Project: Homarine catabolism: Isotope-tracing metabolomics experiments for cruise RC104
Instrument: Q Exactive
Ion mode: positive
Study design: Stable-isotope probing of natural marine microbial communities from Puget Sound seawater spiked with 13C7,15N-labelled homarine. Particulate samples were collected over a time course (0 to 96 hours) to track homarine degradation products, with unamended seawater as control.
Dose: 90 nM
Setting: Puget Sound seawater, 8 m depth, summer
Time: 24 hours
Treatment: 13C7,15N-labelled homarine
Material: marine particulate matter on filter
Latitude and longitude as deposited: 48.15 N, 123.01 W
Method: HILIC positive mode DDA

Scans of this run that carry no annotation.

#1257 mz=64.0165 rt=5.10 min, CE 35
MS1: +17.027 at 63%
strong (>30%): 61.578 57.829 56.663

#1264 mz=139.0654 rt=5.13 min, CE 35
strong (>30%): 139.065
weak (<5%): 122.039 121.040 121.036 96.047 56.966

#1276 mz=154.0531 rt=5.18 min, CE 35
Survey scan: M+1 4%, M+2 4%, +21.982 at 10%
strong (>30%): 154.053 58.066
medium (5-30%): 72.082 59.074
weak (<5%): 142.057 138.937 126.092 109.065 83.086

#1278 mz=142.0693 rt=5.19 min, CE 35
strong (>30%): 142.069
weak (<5%): 118.967 96.053 65.048 50.059

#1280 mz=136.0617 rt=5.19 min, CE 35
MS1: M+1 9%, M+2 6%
strong (>30%): 136.062
weak (<5%): 119.036

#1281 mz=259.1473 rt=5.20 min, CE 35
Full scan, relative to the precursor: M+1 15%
strong (>30%): 231.175 217.159 203.179 189.164 175.112 133.102 114.092 81.071 81.034 64.884

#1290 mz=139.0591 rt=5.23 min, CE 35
strong (>30%): 139.059
weak (<5%): 122.039 121.036 95.044 56.966

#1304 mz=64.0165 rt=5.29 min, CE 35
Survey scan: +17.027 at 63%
strong (>30%): 64.019 59.283 56.884 52.372 51.331

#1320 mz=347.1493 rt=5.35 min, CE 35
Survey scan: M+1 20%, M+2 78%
strong (>30%): 330.280 212.095
medium (5-30%): 272.031 226.852 86.097 72.082

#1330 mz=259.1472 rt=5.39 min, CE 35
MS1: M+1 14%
strong (>30%): 220.150 217.159 173.133 114.092 81.034
medium (5-30%): 220.140 213.164 133.151 128.159 99.134

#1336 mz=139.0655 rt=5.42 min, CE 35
strong (>30%): 139.066
weak (<5%): 125.043 122.039 121.036 97.048 96.045 95.069 56.966

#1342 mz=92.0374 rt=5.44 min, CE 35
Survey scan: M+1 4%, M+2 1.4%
strong (>30%): 52.019
medium (5-30%): 92.037 76.966 65.027
